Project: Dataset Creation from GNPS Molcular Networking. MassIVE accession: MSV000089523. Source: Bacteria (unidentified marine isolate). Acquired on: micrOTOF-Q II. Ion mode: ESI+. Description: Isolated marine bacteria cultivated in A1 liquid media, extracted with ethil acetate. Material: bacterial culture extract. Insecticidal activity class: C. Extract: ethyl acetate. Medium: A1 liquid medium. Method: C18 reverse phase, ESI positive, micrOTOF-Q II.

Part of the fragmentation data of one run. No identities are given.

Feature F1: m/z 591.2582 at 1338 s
| mz | Intensity |
| :--- | :--- |
| 118.063 | 172 |
| 257.124 | 63 |
| 290.096 | 39 |
| 305.129 | 367 |
| 306.130 | 124 |
| 320.120 | 43 |
| 335.137 | 970 |
| 336.146 | 204 |
| 381.164 | 103 |
| 382.157 | 40 |
| 395.277 | 63 |
| 396.291 | 39 |
| 455.300 | 41 |
| 573.236 | 137 |
| 574.243 | 89 |
| 591.261 | 1000 |

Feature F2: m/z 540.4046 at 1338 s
| mz | Intensity |
| :--- | :--- |
| 146.087 | 207 |
| 147.095 | 291 |
| 150.127 | 218 |
| 157.120 | 207 |
| 311.104 | 211 |
| 312.079 | 414 |
| 319.221 | 226 |
| 329.212 | 218 |
| 350.243 | 218 |
| 356.138 | 295 |
| 365.226 | 253 |
| 419.279 | 245 |
| 460.146 | 211 |
| 488.288 | 241 |
| 498.255 | 295 |
| 505.307 | 226 |
| 524.386 | 218 |
| 538.336 | 1000 |

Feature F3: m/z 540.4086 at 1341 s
| mz | Intensity |
| :--- | :--- |
| 105.072 | 322 |
| 107.090 | 297 |
| 109.100 | 325 |
| 264.098 | 196 |
| 272.177 | 196 |
| 283.269 | 309 |
| 291.220 | 202 |
| 292.103 | 199 |
| 389.302 | 192 |
| 401.119 | 192 |
| 419.289 | 287 |
| 463.295 | 199 |
| 485.322 | 315 |
| 501.303 | 192 |
| 503.311 | 407 |
| 523.374 | 732 |
| 524.385 | 593 |
| 538.314 | 1000 |

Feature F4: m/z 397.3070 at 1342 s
| mz | Intensity |
| :--- | :--- |
| 98.093 | 162 |
| 100.076 | 144 |
| 101.081 | 104 |
| 136.126 | 115 |
| 277.218 | 208 |
| 281.247 | 106 |
| 295.137 | 104 |
| 300.944 | 137 |
| 325.255 | 322 |
| 343.263 | 599 |
| 344.263 | 366 |
| 361.276 | 293 |
| 362.277 | 177 |
| 371.162 | 111 |
| 379.208 | 111 |
| 380.215 | 157 |
| 381.266 | 191 |
| 397.302 | 1000 |

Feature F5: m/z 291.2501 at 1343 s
| mz | Intensity |
| :--- | :--- |
| 95.080 | 959 |
| 107.065 | 836 |
| 127.045 | 836 |
| 128.060 | 857 |
| 133.970 | 551 |
| 272.092 | 224 |
| 277.026 | 918 |
| 277.171 | 775 |
| 277.725 | 326 |
| 284.108 | 1000 |
| 289.142 | 469 |

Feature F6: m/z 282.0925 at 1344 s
| mz | Intensity |
| :--- | :--- |
| 93.064 | 43 |
| 95.087 | 60 |
| 107.077 | 63 |
| 121.010 | 67 |
| 121.059 | 52 |
| 128.059 | 63 |
| 133.061 | 44 |
| 134.030 | 78 |
| 151.007 | 80 |
| 161.015 | 51 |
| 231.940 | 45 |
| 239.065 | 37 |
| 262.777 | 26 |
| 264.255 | 37 |
| 265.241 | 47 |
| 267.717 | 14 |
| 282.096 | 1000 |

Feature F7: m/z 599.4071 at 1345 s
| mz | Intensity |
| :--- | :--- |
| 143.094 | 81 |
| 159.145 | 90 |
| 319.232 | 98 |
| 329.263 | 84 |
| 345.237 | 95 |
| 355.272 | 87 |
| 371.149 | 93 |
| 383.262 | 137 |
| 401.289 | 274 |
| 407.165 | 86 |
| 482.197 | 110 |
| 563.377 | 784 |
| 564.396 | 260 |
| 565.384 | 155 |
| 581.396 | 1000 |
| 582.425 | 188 |
| 597.177 | 89 |
| 597.386 | 316 |

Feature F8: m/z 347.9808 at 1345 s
| mz | Intensity |
| :--- | :--- |
| 94.058 | 118 |
| 95.082 | 111 |
| 98.028 | 118 |
| 111.018 | 109 |
| 257.927 | 147 |
| 272.938 | 225 |
| 287.967 | 681 |
| 307.175 | 150 |
| 315.967 | 142 |
| 316.078 | 155 |
| 317.108 | 152 |
| 329.254 | 123 |
| 331.220 | 109 |
| 333.271 | 109 |
| 333.964 | 1000 |
| 334.964 | 191 |
| 335.971 | 285 |
| 346.235 | 179 |

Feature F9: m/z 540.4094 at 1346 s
| mz | Intensity |
| :--- | :--- |
| 95.052 | 153 |
| 99.077 | 275 |
| 100.071 | 145 |
| 111.076 | 151 |
| 117.086 | 213 |
| 126.090 | 167 |
| 130.039 | 167 |
| 157.129 | 269 |
| 291.221 | 244 |
| 419.286 | 178 |
| 457.343 | 165 |
| 485.292 | 147 |
| 523.373 | 936 |
| 524.388 | 562 |
| 525.417 | 169 |
| 537.434 | 145 |
| 538.328 | 335 |
| 540.402 | 1000 |

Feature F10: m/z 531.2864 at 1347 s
| mz | Intensity |
| :--- | :--- |
| 107.096 | 75 |
| 112.060 | 79 |
| 261.143 | 350 |
| 277.140 | 505 |
| 278.144 | 303 |
| 293.134 | 384 |
| 337.257 | 77 |
| 342.199 | 82 |
| 369.089 | 75 |
| 379.134 | 108 |
| 435.378 | 206 |
| 443.279 | 1000 |
| 444.274 | 252 |
| 471.293 | 199 |
| 472.271 | 92 |
| 485.284 | 82 |
| 503.581 | 81 |
| 529.358 | 238 |

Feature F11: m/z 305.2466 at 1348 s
| mz | Intensity |
| :--- | :--- |
| 91.051 | 371 |
| 92.058 | 134 |
| 93.065 | 197 |
| 95.081 | 124 |
| 105.071 | 1000 |
| 107.091 | 472 |
| 109.103 | 134 |
| 119.082 | 130 |
| 121.099 | 846 |
| 121.915 | 120 |
| 174.133 | 141 |
| 263.295 | 134 |
| 269.214 | 167 |
| 286.184 | 144 |
| 287.221 | 231 |
| 288.238 | 144 |
| 291.248 | 201 |
| 305.249 | 418 |

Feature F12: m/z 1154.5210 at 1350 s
| mz | Intensity |
| :--- | :--- |
| 155.066 | 159 |
| 302.082 | 85 |
| 327.138 | 93 |
| 328.154 | 70 |
| 345.140 | 303 |
| 346.153 | 88 |
| 430.321 | 76 |
| 453.172 | 124 |
| 518.311 | 69 |
| 539.383 | 78 |
| 625.214 | 82 |
| 626.237 | 73 |
| 643.248 | 72 |
| 711.284 | 125 |
| 797.314 | 112 |
| 969.406 | 77 |
| 1151.777 | 80 |
| 1154.514 | 1000 |

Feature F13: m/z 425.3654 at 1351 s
| mz | Intensity |
| :--- | :--- |
| 109.089 | 51 |
| 269.202 | 42 |
| 322.313 | 1000 |
| 323.311 | 229 |
| 353.242 | 54 |
| 371.271 | 86 |
| 423.306 | 96 |

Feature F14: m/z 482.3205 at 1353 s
| mz | Intensity |
| :--- | :--- |
| 105.066 | 58 |
| 133.084 | 44 |
| 313.272 | 1000 |
| 314.279 | 105 |
| 339.258 | 43 |
| 411.323 | 445 |
| 412.324 | 93 |
| 429.331 | 185 |
| 430.343 | 75 |
| 464.317 | 94 |

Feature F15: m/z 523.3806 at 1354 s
| mz | Intensity |
| :--- | :--- |
| 95.008 | 496 |
| 107.081 | 718 |
| 109.101 | 923 |
| 121.105 | 684 |
| 249.102 | 598 |
| 266.130 | 589 |
| 272.072 | 504 |
| 283.185 | 684 |
| 306.104 | 521 |
| 337.210 | 504 |
| 347.079 | 641 |
| 382.136 | 607 |
| 390.141 | 530 |
| 423.237 | 504 |
| 479.181 | 615 |
| 505.399 | 684 |
| 520.306 | 684 |
| 521.357 | 1000 |

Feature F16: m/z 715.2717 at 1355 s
| mz | Intensity |
| :--- | :--- |
| 109.094 | 33 |
| 130.038 | 32 |
| 257.093 | 31 |
| 309.124 | 27 |
| 337.151 | 44 |
| 350.125 | 249 |
| 351.126 | 99 |
| 351.250 | 39 |
| 365.152 | 479 |
| 366.146 | 136 |
| 411.328 | 33 |
| 429.320 | 41 |
| 451.268 | 28 |
| 696.448 | 38 |
| 697.267 | 35 |
| 713.374 | 29 |
| 713.554 | 27 |
| 715.275 | 1000 |

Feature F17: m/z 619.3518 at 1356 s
| mz | Intensity |
| :--- | :--- |
| 103.052 | 46 |
| 113.093 | 42 |
| 265.173 | 45 |
| 312.120 | 41 |
| 312.295 | 40 |
| 337.127 | 57 |
| 339.143 | 63 |
| 340.143 | 41 |
| 353.258 | 43 |
| 371.243 | 42 |
| 372.342 | 54 |
| 450.285 | 47 |
| 457.316 | 54 |
| 458.350 | 50 |
| 601.349 | 88 |
| 602.345 | 97 |
| 617.364 | 78 |
| 619.354 | 1000 |

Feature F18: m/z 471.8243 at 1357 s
| mz | Intensity |
| :--- | :--- |
| 91.052 | 331 |
| 95.082 | 338 |
| 107.056 | 400 |
| 133.077 | 352 |
| 147.083 | 331 |
| 155.947 | 379 |
| 289.167 | 428 |
| 313.275 | 331 |
| 328.133 | 331 |
| 335.125 | 345 |
| 346.124 | 366 |
| 376.318 | 600 |
| 394.352 | 531 |
| 427.297 | 393 |
| 442.203 | 366 |
| 456.107 | 379 |
| 469.296 | 455 |
| 470.281 | 1000 |

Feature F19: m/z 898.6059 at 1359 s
| mz | Intensity |
| :--- | :--- |
| 105.067 | 663 |
| 282.083 | 488 |
| 291.112 | 500 |
| 311.286 | 462 |
| 381.300 | 500 |
| 383.267 | 513 |
| 386.107 | 488 |
| 417.966 | 462 |
| 427.245 | 737 |
| 429.308 | 513 |
| 433.413 | 625 |
| 435.254 | 562 |
| 466.345 | 638 |
| 478.336 | 538 |
| 493.339 | 612 |
| 523.272 | 1000 |
| 536.015 | 513 |
| 617.179 | 550 |

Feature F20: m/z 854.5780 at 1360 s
| mz | Intensity |
| :--- | :--- |
| 100.067 | 702 |
| 130.089 | 612 |
| 299.107 | 716 |
| 309.271 | 702 |
| 311.070 | 582 |
| 316.129 | 582 |
| 339.178 | 597 |
| 342.217 | 731 |
| 364.224 | 612 |
| 426.217 | 731 |
| 431.427 | 836 |
| 457.257 | 896 |
| 480.206 | 687 |
| 489.286 | 657 |
| 529.299 | 1000 |
| 536.356 | 672 |
| 538.241 | 716 |
| 838.533 | 866 |

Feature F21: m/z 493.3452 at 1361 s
| mz | Intensity |
| :--- | :--- |
| 111.043 | 389 |
| 130.048 | 319 |
| 133.092 | 276 |
| 135.108 | 324 |
| 201.163 | 281 |
| 391.318 | 378 |
| 397.276 | 265 |
| 407.099 | 303 |
| 421.306 | 389 |
| 431.247 | 281 |
| 439.310 | 1000 |
| 440.301 | 454 |
| 441.333 | 697 |
| 451.236 | 292 |
| 454.305 | 270 |
| 461.310 | 465 |
| 477.340 | 546 |
| 491.301 | 486 |

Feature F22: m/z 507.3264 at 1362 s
| mz | Intensity |
| :--- | :--- |
| 91.046 | 42 |
| 95.079 | 63 |
| 96.039 | 41 |
| 105.068 | 93 |
| 119.078 | 43 |
| 145.096 | 40 |
| 264.107 | 39 |
| 275.165 | 45 |
| 316.106 | 41 |
| 352.261 | 49 |
| 371.237 | 47 |
| 390.150 | 40 |
| 411.352 | 54 |
| 433.157 | 40 |
| 453.344 | 44 |
| 455.313 | 78 |
| 505.330 | 54 |
| 507.325 | 1000 |

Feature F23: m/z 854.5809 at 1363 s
| mz | Intensity |
| :--- | :--- |
| 285.175 | 786 |
| 286.037 | 804 |
| 313.272 | 964 |
| 372.371 | 768 |
| 378.311 | 768 |
| 399.202 | 768 |
| 427.219 | 768 |
| 430.275 | 750 |
| 469.325 | 1000 |
| 493.320 | 750 |
| 519.148 | 875 |
| 526.444 | 821 |
| 537.271 | 768 |
| 607.352 | 750 |
| 611.336 | 946 |
| 838.625 | 875 |
| 839.560 | 946 |
| 854.580 | 750 |

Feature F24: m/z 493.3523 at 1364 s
| mz | Intensity |
| :--- | :--- |
| 130.049 | 589 |
| 149.809 | 701 |
| 261.045 | 523 |
| 278.115 | 579 |
| 311.110 | 504 |
| 315.202 | 495 |
| 334.084 | 495 |
| 339.284 | 514 |
| 350.198 | 486 |
| 355.253 | 533 |
| 357.251 | 495 |
| 395.273 | 831 |
| 423.322 | 841 |
| 439.325 | 598 |
| 441.322 | 1000 |
| 459.394 | 542 |
| 476.328 | 607 |
| 491.311 | 934 |

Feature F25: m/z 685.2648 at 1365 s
| mz | Intensity |
| :--- | :--- |
| 307.139 | 48 |
| 320.109 | 228 |
| 321.116 | 78 |
| 323.139 | 61 |
| 327.291 | 72 |
| 335.132 | 393 |
| 336.137 | 92 |
| 338.100 | 51 |
| 345.301 | 92 |
| 350.127 | 101 |
| 351.126 | 75 |
| 352.132 | 53 |
| 365.147 | 122 |
| 383.204 | 39 |
| 667.230 | 66 |
| 683.405 | 43 |
| 683.515 | 48 |
| 685.266 | 1000 |

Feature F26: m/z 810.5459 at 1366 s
| mz | Intensity |
| :--- | :--- |
| 127.074 | 421 |
| 279.097 | 380 |
| 353.277 | 397 |
| 359.249 | 372 |
| 383.262 | 413 |
| 387.265 | 380 |
| 399.335 | 463 |
| 489.333 | 430 |
| 512.249 | 488 |
| 540.381 | 372 |
| 564.301 | 455 |
| 689.363 | 430 |
| 696.146 | 438 |
| 776.522 | 545 |
| 776.638 | 372 |
| 793.551 | 529 |
| 794.544 | 604 |
| 810.548 | 1000 |

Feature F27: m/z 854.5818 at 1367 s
| mz | Intensity |
| :--- | :--- |
| 124.015 | 423 |
| 206.993 | 442 |
| 257.113 | 490 |
| 285.106 | 442 |
| 287.211 | 414 |
| 343.095 | 500 |
| 354.016 | 461 |
| 371.272 | 606 |
| 407.259 | 423 |
| 408.339 | 760 |
| 420.153 | 433 |
| 423.305 | 461 |
| 440.114 | 510 |
| 538.306 | 442 |
| 540.317 | 442 |
| 679.467 | 471 |
| 802.533 | 529 |
| 838.576 | 1000 |

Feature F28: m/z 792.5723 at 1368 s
| mz | Intensity |
| :--- | :--- |
| 317.083 | 170 |
| 319.206 | 167 |
| 334.152 | 167 |
| 337.230 | 181 |
| 352.244 | 156 |
| 369.701 | 160 |
| 399.127 | 167 |
| 408.297 | 212 |
| 485.427 | 167 |
| 496.294 | 156 |
| 497.203 | 156 |
| 526.446 | 174 |
| 547.330 | 167 |
| 548.378 | 208 |
| 758.445 | 163 |
| 772.757 | 160 |
| 785.836 | 160 |
| 792.568 | 1000 |

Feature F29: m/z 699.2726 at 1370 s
| mz | Intensity |
| :--- | :--- |
| 105.079 | 295 |
| 109.101 | 175 |
| 332.091 | 180 |
| 335.140 | 246 |
| 336.151 | 187 |
| 337.164 | 235 |
| 345.150 | 175 |
| 350.129 | 205 |
| 365.145 | 1000 |
| 366.148 | 191 |
| 422.292 | 173 |
| 455.304 | 382 |
| 457.315 | 177 |
| 461.206 | 180 |
| 683.424 | 166 |
| 685.272 | 353 |
| 696.447 | 461 |
| 697.419 | 394 |

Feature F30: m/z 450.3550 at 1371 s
| mz | Intensity |
| :--- | :--- |
| 105.067 | 59 |
| 119.084 | 53 |
| 355.275 | 58 |
| 379.304 | 106 |
| 380.290 | 66 |
| 381.315 | 140 |
| 397.307 | 1000 |
| 398.312 | 284 |
| 399.321 | 155 |
| 450.349 | 229 |

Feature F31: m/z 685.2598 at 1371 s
| mz | Intensity |
| :--- | :--- |
| 127.038 | 72 |
| 319.112 | 44 |
| 321.237 | 46 |
| 327.286 | 215 |
| 335.135 | 101 |
| 336.200 | 46 |
| 343.217 | 50 |
| 345.297 | 474 |
| 346.293 | 97 |
| 350.123 | 225 |
| 351.126 | 126 |
| 352.132 | 86 |
| 354.211 | 55 |
| 365.148 | 405 |
| 366.137 | 54 |
| 682.425 | 43 |
| 683.415 | 62 |
| 685.263 | 1000 |

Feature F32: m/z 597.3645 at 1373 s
| mz | Intensity |
| :--- | :--- |
| 110.047 | 29 |
| 130.049 | 28 |
| 139.076 | 129 |
| 269.214 | 23 |
| 288.970 | 23 |
| 323.136 | 33 |
| 355.276 | 38 |
| 371.233 | 40 |
| 391.193 | 33 |
| 401.270 | 23 |
| 442.321 | 23 |
| 459.155 | 24 |
| 465.168 | 25 |
| 487.316 | 24 |
| 498.345 | 24 |
| 595.334 | 44 |
| 595.477 | 29 |
| 597.364 | 1000 |

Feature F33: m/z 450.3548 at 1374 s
| mz | Intensity |
| :--- | :--- |
| 95.078 | 45 |
| 109.100 | 54 |
| 119.085 | 95 |
| 133.080 | 68 |
| 304.151 | 66 |
| 305.143 | 55 |
| 309.259 | 56 |
| 337.260 | 68 |
| 355.252 | 55 |
| 363.308 | 70 |
| 373.265 | 48 |
| 379.292 | 87 |
| 381.311 | 190 |
| 397.306 | 1000 |
| 398.319 | 224 |
| 399.325 | 139 |
| 415.314 | 50 |
| 448.263 | 51 |

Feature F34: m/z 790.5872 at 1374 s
| mz | Intensity |
| :--- | :--- |
| 105.074 | 39 |
| 117.095 | 46 |
| 291.227 | 66 |
| 308.159 | 41 |
| 317.217 | 40 |
| 357.277 | 48 |
| 383.251 | 56 |
| 408.316 | 60 |
| 437.287 | 48 |
| 459.270 | 48 |
| 465.342 | 47 |
| 495.274 | 47 |
| 523.362 | 42 |
| 718.752 | 40 |
| 773.559 | 133 |
| 774.565 | 71 |
| 776.545 | 69 |
| 790.586 | 1000 |

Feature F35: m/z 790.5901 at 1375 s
| mz | Intensity |
| :--- | :--- |
| 117.082 | 55 |
| 291.213 | 75 |
| 292.218 | 86 |
| 309.240 | 44 |
| 349.259 | 109 |
| 353.193 | 44 |
| 407.319 | 51 |
| 408.301 | 59 |
| 415.242 | 46 |
| 459.340 | 45 |
| 465.332 | 44 |
| 469.475 | 45 |
| 523.365 | 44 |
| 773.567 | 123 |
| 774.559 | 173 |
| 775.527 | 176 |
| 784.003 | 48 |
| 790.593 | 1000 |

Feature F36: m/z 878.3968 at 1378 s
| mz | Intensity |
| :--- | :--- |
| 127.038 | 768 |
| 323.064 | 652 |
| 328.233 | 609 |
| 376.229 | 623 |
| 386.244 | 696 |
| 517.271 | 594 |
| 531.235 | 710 |
| 565.238 | 623 |
| 567.230 | 1000 |
| 613.191 | 710 |
| 664.249 | 667 |
| 674.801 | 609 |
| 690.327 | 753 |
| 692.301 | 652 |
| 703.450 | 609 |
| 723.427 | 638 |
| 747.424 | 609 |
| 862.670 | 594 |

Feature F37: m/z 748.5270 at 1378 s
| mz | Intensity |
| :--- | :--- |
| 130.067 | 366 |
| 160.070 | 324 |
| 278.134 | 424 |
| 299.164 | 424 |
| 347.098 | 952 |
| 365.105 | 937 |
| 407.332 | 330 |
| 511.376 | 356 |
| 543.314 | 345 |
| 586.374 | 461 |
| 605.538 | 366 |
| 607.904 | 330 |
| 613.229 | 335 |
| 728.288 | 345 |
| 731.498 | 1000 |
| 732.487 | 393 |
| 733.491 | 607 |
| 746.474 | 707 |

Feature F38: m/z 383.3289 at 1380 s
| mz | Intensity |
| :--- | :--- |
| 99.081 | 853 |
| 107.086 | 213 |
| 114.098 | 218 |
| 130.074 | 228 |
| 133.100 | 512 |
| 143.083 | 294 |
| 269.104 | 246 |
| 271.237 | 208 |
| 277.086 | 265 |
| 283.229 | 313 |
| 287.157 | 204 |
| 296.176 | 232 |
| 309.254 | 625 |
| 323.288 | 208 |
| 324.320 | 664 |
| 351.186 | 242 |
| 365.325 | 1000 |
| 367.229 | 228 |

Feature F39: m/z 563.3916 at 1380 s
| mz | Intensity |
| :--- | :--- |
| 91.046 | 388 |
| 123.071 | 303 |
| 265.133 | 271 |
| 293.207 | 346 |
| 307.263 | 1000 |
| 308.264 | 388 |
| 314.107 | 271 |
| 323.146 | 298 |
| 349.142 | 319 |
| 355.246 | 298 |
| 397.233 | 324 |
| 404.278 | 277 |
| 431.294 | 292 |
| 545.339 | 367 |
| 560.400 | 292 |
| 561.306 | 713 |
| 561.403 | 761 |
| 563.391 | 670 |

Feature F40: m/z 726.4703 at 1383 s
| mz | Intensity |
| :--- | :--- |
| 107.085 | 43 |
| 109.099 | 94 |
| 309.120 | 130 |
| 350.125 | 195 |
| 365.150 | 878 |
| 365.316 | 213 |
| 366.153 | 97 |
| 366.313 | 52 |
| 383.328 | 1000 |
| 384.334 | 361 |
| 385.329 | 49 |
| 723.510 | 42 |
| 726.467 | 69 |

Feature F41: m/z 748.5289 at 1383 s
| mz | Intensity |
| :--- | :--- |
| 117.089 | 24 |
| 309.205 | 18 |
| 347.101 | 21 |
| 354.219 | 20 |
| 365.151 | 64 |
| 366.152 | 27 |
| 367.324 | 19 |
| 368.334 | 21 |
| 387.129 | 298 |
| 428.150 | 30 |
| 437.238 | 20 |
| 468.350 | 20 |
| 509.336 | 23 |
| 731.506 | 344 |
| 732.519 | 116 |
| 733.503 | 27 |
| 746.448 | 24 |
| 748.532 | 1000 |

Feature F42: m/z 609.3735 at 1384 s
| mz | Intensity |
| :--- | :--- |
| 105.071 | 1000 |
| 106.075 | 187 |
| 130.041 | 282 |
| 133.086 | 180 |
| 148.062 | 146 |
| 320.102 | 131 |
| 323.201 | 200 |
| 325.129 | 132 |
| 340.196 | 138 |
| 353.202 | 161 |
| 365.145 | 611 |
| 367.202 | 112 |
| 373.193 | 141 |
| 395.233 | 126 |
| 421.136 | 114 |
| 573.329 | 149 |
| 589.361 | 126 |
| 607.403 | 238 |

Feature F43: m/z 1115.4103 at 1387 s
| mz | Intensity |
| :--- | :--- |
| 387.130 | 1000 |
| 388.134 | 249 |
| 405.141 | 48 |
| 428.156 | 139 |
| 751.272 | 435 |
| 752.275 | 203 |
| 753.280 | 83 |

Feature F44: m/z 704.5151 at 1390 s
| mz | Intensity |
| :--- | :--- |
| 291.243 | 93 |
| 335.144 | 52 |
| 336.156 | 32 |
| 337.149 | 48 |
| 338.229 | 147 |
| 339.237 | 32 |
| 343.229 | 84 |
| 351.128 | 36 |
| 365.144 | 160 |
| 366.152 | 158 |
| 367.158 | 124 |
| 547.336 | 44 |
| 548.332 | 38 |
| 687.486 | 415 |
| 688.482 | 148 |
| 689.482 | 46 |
| 702.472 | 45 |
| 704.515 | 1000 |

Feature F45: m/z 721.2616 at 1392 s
| mz | Intensity |
| :--- | :--- |
| 291.242 | 264 |
| 335.132 | 354 |
| 336.136 | 95 |
| 354.227 | 85 |
| 357.122 | 590 |
| 358.122 | 141 |
| 365.156 | 96 |
| 387.132 | 1000 |
| 388.133 | 243 |
| 399.141 | 65 |
| 405.128 | 94 |
| 428.149 | 116 |
| 429.158 | 175 |
| 429.279 | 63 |
| 430.291 | 78 |
| 579.537 | 207 |
| 580.525 | 85 |
| 719.491 | 123 |

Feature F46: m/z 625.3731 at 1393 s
| mz | Intensity |
| :--- | :--- |
| 291.245 | 248 |
| 292.249 | 40 |
| 320.115 | 114 |
| 335.138 | 1000 |
| 336.141 | 229 |
| 337.148 | 44 |

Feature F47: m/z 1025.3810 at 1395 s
| mz | Intensity |
| :--- | :--- |
| 357.118 | 1000 |
| 358.123 | 240 |
| 398.145 | 124 |
| 399.150 | 43 |
| 691.251 | 193 |
| 692.248 | 113 |

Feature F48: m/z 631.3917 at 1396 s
| mz | Intensity |
| :--- | :--- |
| 103.051 | 168 |
| 105.068 | 1000 |
| 106.074 | 125 |
| 109.093 | 69 |
| 269.151 | 56 |
| 291.235 | 71 |
| 309.200 | 99 |
| 320.103 | 67 |
| 335.135 | 214 |
| 336.143 | 78 |
| 337.152 | 62 |
| 338.095 | 76 |
| 343.221 | 243 |
| 344.233 | 66 |
| 365.126 | 59 |
| 373.203 | 64 |
| 570.840 | 63 |
| 629.380 | 87 |

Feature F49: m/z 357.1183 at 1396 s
| mz | Intensity |
| :--- | :--- |
| 107.080 | 582 |
| 115.026 | 519 |
| 265.210 | 443 |
| 271.160 | 519 |
| 279.197 | 557 |
| 302.224 | 418 |
| 307.217 | 468 |
| 310.322 | 646 |
| 314.225 | 987 |
| 319.172 | 468 |
| 322.244 | 443 |
| 324.257 | 532 |
| 327.118 | 468 |
| 339.192 | 557 |
| 339.986 | 671 |
| 341.206 | 557 |
| 355.090 | 899 |
| 357.113 | 1000 |

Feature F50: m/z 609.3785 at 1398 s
| mz | Intensity |
| :--- | :--- |
| 103.050 | 52 |
| 105.070 | 1000 |
| 106.069 | 110 |
| 133.083 | 53 |
| 291.238 | 158 |

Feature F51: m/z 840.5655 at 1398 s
| mz | Intensity |
| :--- | :--- |
| 111.058 | 208 |
| 121.059 | 332 |
| 259.188 | 204 |
| 293.206 | 204 |
| 335.136 | 243 |
| 350.069 | 238 |
| 409.342 | 336 |
| 420.273 | 204 |
| 423.313 | 208 |
| 430.205 | 234 |
| 430.312 | 221 |
| 453.332 | 272 |
| 486.163 | 226 |
| 507.307 | 349 |
| 528.370 | 234 |
| 543.345 | 238 |
| 824.553 | 345 |
| 840.563 | 1000 |

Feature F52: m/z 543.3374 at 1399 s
| mz | Intensity |
| :--- | :--- |
| 91.041 | 58 |
| 103.055 | 115 |
| 104.055 | 61 |
| 105.070 | 1000 |
| 106.075 | 104 |
| 133.076 | 84 |
| 257.099 | 79 |
| 291.228 | 69 |
| 292.064 | 76 |
| 335.143 | 77 |
| 353.215 | 63 |
| 356.287 | 65 |
| 359.129 | 84 |
| 373.256 | 58 |
| 379.273 | 66 |
| 419.227 | 63 |
| 426.130 | 59 |
| 541.348 | 210 |

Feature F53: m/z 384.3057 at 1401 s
| mz | Intensity |
| :--- | :--- |
| 93.069 | 47 |
| 95.085 | 48 |
| 132.099 | 165 |
| 271.228 | 113 |
| 285.157 | 47 |
| 288.056 | 46 |
| 338.098 | 40 |
| 338.307 | 1000 |
| 339.311 | 242 |
| 340.323 | 59 |
| 343.125 | 50 |
| 366.307 | 89 |
| 367.305 | 49 |
| 382.271 | 65 |
| 384.305 | 158 |

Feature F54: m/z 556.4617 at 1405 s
| mz | Intensity |
| :--- | :--- |
| 103.049 | 24 |
| 105.069 | 102 |
| 110.053 | 23 |
| 121.064 | 26 |
| 154.089 | 22 |
| 287.119 | 18 |
| 291.247 | 28 |
| 311.151 | 21 |
| 397.316 | 19 |
| 441.275 | 22 |
| 484.115 | 22 |
| 485.333 | 19 |
| 518.351 | 24 |
| 519.369 | 24 |
| 537.358 | 37 |
| 539.441 | 28 |
| 554.351 | 42 |
| 556.465 | 1000 |

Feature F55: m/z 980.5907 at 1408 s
| mz | Intensity |
| :--- | :--- |
| 105.072 | 559 |
| 106.071 | 1000 |
| 117.095 | 774 |
| 269.154 | 516 |
| 293.211 | 850 |
| 301.227 | 473 |
| 307.259 | 505 |
| 421.025 | 613 |
| 455.226 | 516 |
| 532.345 | 817 |
| 536.377 | 516 |
| 580.293 | 473 |
| 597.400 | 473 |
| 601.334 | 527 |
| 623.371 | 538 |
| 638.217 | 548 |
| 781.233 | 473 |
| 963.561 | 645 |

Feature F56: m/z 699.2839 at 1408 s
| mz | Intensity |
| :--- | :--- |
| 217.090 | 37 |
| 292.136 | 39 |
| 307.132 | 48 |
| 320.105 | 151 |
| 335.135 | 414 |
| 336.141 | 110 |
| 339.289 | 46 |
| 350.117 | 182 |
| 357.292 | 215 |
| 358.318 | 49 |
| 359.312 | 35 |
| 365.147 | 422 |
| 366.150 | 146 |
| 406.304 | 40 |
| 422.324 | 44 |
| 696.431 | 51 |
| 697.453 | 95 |
| 699.274 | 1000 |

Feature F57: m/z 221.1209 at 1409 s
| mz | Intensity |
| :--- | :--- |
| 102.058 | 268 |
| 103.053 | 415 |
| 105.061 | 634 |
| 106.073 | 169 |
| 107.053 | 235 |
| 115.045 | 301 |
| 116.905 | 175 |
| 117.063 | 1000 |
| 118.038 | 197 |
| 121.057 | 492 |
| 128.060 | 175 |
| 131.049 | 284 |
| 135.040 | 224 |
| 136.076 | 202 |
| 137.055 | 164 |
| 145.061 | 208 |
| 161.028 | 754 |
| 180.107 | 257 |

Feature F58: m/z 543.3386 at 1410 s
| mz | Intensity |
| :--- | :--- |
| 105.069 | 1000 |
| 106.072 | 106 |

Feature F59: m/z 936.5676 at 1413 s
| mz | Intensity |
| :--- | :--- |
| 105.065 | 791 |
| 106.081 | 272 |
| 147.078 | 279 |
| 303.237 | 260 |
| 341.195 | 247 |
| 399.241 | 240 |
| 419.227 | 285 |
| 434.308 | 335 |
| 462.246 | 316 |
| 469.083 | 247 |
| 476.195 | 247 |
| 487.210 | 316 |
| 552.397 | 266 |
| 648.385 | 266 |
| 681.313 | 253 |
| 691.383 | 1000 |
| 894.390 | 335 |
| 920.537 | 418 |

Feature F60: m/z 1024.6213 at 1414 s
| mz | Intensity |
| :--- | :--- |
| 91.049 | 24 |
| 105.068 | 379 |
| 106.067 | 47 |
| 121.061 | 20 |
| 133.085 | 49 |
| 270.151 | 24 |
| 313.173 | 31 |
| 327.168 | 22 |
| 328.166 | 18 |
| 329.182 | 19 |
| 371.188 | 19 |
| 373.213 | 95 |
| 417.235 | 23 |
| 452.258 | 21 |
| 691.384 | 41 |
| 692.365 | 18 |
| 1008.570 | 29 |
| 1024.618 | 1000 |
